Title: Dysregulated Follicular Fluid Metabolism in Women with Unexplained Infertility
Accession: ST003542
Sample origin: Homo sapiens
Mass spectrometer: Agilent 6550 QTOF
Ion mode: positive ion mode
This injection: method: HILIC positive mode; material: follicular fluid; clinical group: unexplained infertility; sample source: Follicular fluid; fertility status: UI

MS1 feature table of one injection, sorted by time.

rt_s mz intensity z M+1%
336 554.332 3.7e3 - -
336 355.239 3.5e3 - -
336 668.437 3.5e3 - -
336 407.191 3.4e3 - -
336 293.150 3.3e3 - -
336 646.399 3.3e3 - -
336 667.445 3.2e3 - -
336 546.336 3.2e3 - -
336 511.334 3.0e3 - -
336 417.271 3.0e3 - -
336 598.385 2.9e3 - -
336 433.207 2.8e3 - -
336 766.494 2.7e3 - -
336 513.386 2.7e3 - -
336 663.449 2.7e3 - -
336 375.752 2.7e3 - -
336 307.165 2.7e3 - -
336 384.758 2.6e3 - -
336 660.410 2.6e3 - -
336 356.274 2.6e3 - -
336 213.169 2.6e3 - -
336 298.268 2.5e3 - -
336 327.719 2.5e3 - -
336 738.488 2.5e3 - -
336 209.175 2.5e3 - -
336 256.173 2.5e3 - -
336 780.504 2.5e3 - -
336 323.174 2.4e3 - -
336 389.753 2.4e3 - -
336 833.525 2.4e3 - -
336 680.439 2.4e3 - -
336 440.281 2.4e3 - -
336 309.149 2.3e3 - -
336 325.228 2.3e3 - -
336 608.418 2.3e3 - -
336 361.238 2.2e3 - -
336 821.526 2.2e3 - -
336 399.268 2.2e3 - -
336 446.792 2.1e3 - -
336 796.510 2.1e3 - -
336 447.796 2.1e3 - -
340 314.263 8.1e3 - -
340 243.227 7.8e3 - -
340 612.414 7.7e3 - -
340 185.137 7.5e3 - -
340 199.153 7.3e3 - -
340 499.341 7.2e3 - -
340 207.183 6.6e3 - -
340 683.453 6.6e3 1 47
340 304.280 6.3e3 - -
340 595.389 6.1e3 - -
340 265.119 5.8e3 - -
340 347.321 5.4e3 - -
340 261.237 5.2e3 - -
340 709.466 5.0e3 - -
340 332.160 4.9e3 - -
340 178.084 4.8e3 - -
340 102.090 4.7e3 - -
340 332.273 4.5e3 - -
340 375.316 4.5e3 - -
340 584.420 4.0e3 - -
340 224.129 4.0e3 - -
340 655.440 4.0e3 - -
340 114.101 3.8e3 - -
340 754.491 3.8e3 - -
340 393.213 3.7e3 - -
340 286.269 3.6e3 - -
340 362.171 3.4e3 - -
340 270.189 3.3e3 - -
340 494.340 3.3e3 - -
340 276.285 3.2e3 - -
340 291.135 3.0e3 - -
340 438.279 3.0e3 - -
340 723.455 3.0e3 - -
340 726.481 2.9e3 - -
340 428.340 2.9e3 - -
340 371.321 2.8e3 - -
340 346.176 2.8e3 - -
340 582.404 2.7e3 - -
340 281.146 2.7e3 - -
340 525.349 2.7e3 - -
340 349.238 2.7e3 - -
340 318.294 2.6e3 - -
340 197.137 2.5e3 - -
340 320.712 2.3e3 - -
340 419.227 2.2e3 - -
344 298.179 4.6e3 - -
344 324.192 3.5e3 - -
344 278.043 3.4e3 - -
344 403.197 2.1e3 - -
347 212.093 6.8e3 - -
347 283.128 5.7e3 - -
347 352.185 5.4e3 - -
347 369.213 4.2e3 - -
347 423.225 4.1e3 - -
347 262.069 3.9e3 - -
347 440.249 3.5e3 - -
347 437.239 3.4e3 - -
355 333.105 6.2e3 - -
355 311.213 2.7e3 - -
359 872.826 2.5e3 - -
359 804.839 1.9e3 - -
359 499.900 1.2e3 - -
365 210.048 8.7e3 - -
365 940.813 2.5e3 - -
365 873.327 7.2e2 - -
374 736.852 1.1e3 - -
374 941.314 9.6e2 - -
379 312.038 5.0e3 - -
379 771.848 2.0e3 - -
385 294.936 5.3e3 - -
385 431.913 2.0e3 - -
389 563.362 8.7e3 - -
389 369.303 7.7e3 - -
389 283.220 7.6e3 - -
389 634.399 6.7e3 - -
389 326.261 6.7e3 - -
389 427.303 6.4e3 - -
389 677.440 5.3e3 1 40
389 498.339 5.1e3 - -
389 705.436 5.1e3 1 37
389 255.225 5.0e3 - -
389 541.380 4.9e3 - -
389 440.339 4.7e3 - -
389 748.477 4.3e3 - -
389 298.267 4.3e3 - -
389 354.256 4.2e3 - -
389 397.298 4.1e3 - -
389 662.394 4.1e3 1 44
389 612.416 3.6e3 - -
389 470.344 3.4e3 - -
389 592.362 3.4e3 - -
389 720.478 3.3e3 - -
389 412.345 3.2e3 - -
389 243.227 3.1e3 - -
389 483.381 2.9e3 - -
389 569.375 2.9e3 - -
389 347.321 2.8e3 - -
389 791.519 2.7e3 - -
389 468.333 2.7e3 - -
389 511.375 2.6e3 - -
389 648.414 2.5e3 - -
389 357.305 2.5e3 - -
389 649.441 2.5e3 - -
389 464.293 2.4e3 - -
389 719.450 2.3e3 - -
389 776.475 2.3e3 - -
389 577.376 2.2e3 - -
389 554.414 2.1e3 - -
389 819.516 2.0e3 - -
389 513.385 2.0e3 - -
389 341.309 1.9e3 - -
389 594.402 1.8e3 - -
389 640.411 1.7e3 - -
389 620.419 1.7e3 - -
389 762.492 1.7e3 - -
389 578.371 1.6e3 - -
389 726.496 1.6e3 - -
389 646.398 1.6e3 - -
389 551.362 1.6e3 - -
389 689.438 1.6e3 - -
389 363.926 1.5e3 - -
389 275.090 1.5e3 - -
395 132.985 5.4e3 - -
395 254.897 5.3e3 - -
395 322.884 4.7e3 - -
395 594.832 4.2e3 - -
395 526.844 4.2e3 - -
395 662.819 3.7e3 - -
395 730.806 3.7e3 - -
395 212.183 3.6e3 - -
395 798.793 3.4e3 - -
395 294.090 3.2e3 - -
395 866.780 3.2e3 - -
395 270.190 3.2e3 - -
395 390.871 3.0e3 - -
395 458.857 3.0e3 - -
395 934.767 2.8e3 - -
395 232.914 2.2e3 - -
395 300.901 2.1e3 - -
395 733.431 2.1e3 - -
395 425.292 2.1e3 - -
395 197.136 2.1e3 - -
395 271.221 1.9e3 - -
395 504.861 1.8e3 - -
395 437.288 1.7e3 - -
399 202.066 7.5e3 - -
399 445.205 7.5e3 - -
399 407.194 7.0e3 - -
399 406.242 6.4e3 - -
399 339.205 6.0e3 - -
399 185.138 5.9e3 - -
399 407.230 5.5e3 - -
399 199.153 5.4e3 - -
399 240.178 4.8e3 - -
399 311.213 4.4e3 - -
399 377.219 4.4e3 - -
399 313.232 3.6e3 - -
399 174.049 3.5e3 - -
399 228.180 3.2e3 - -
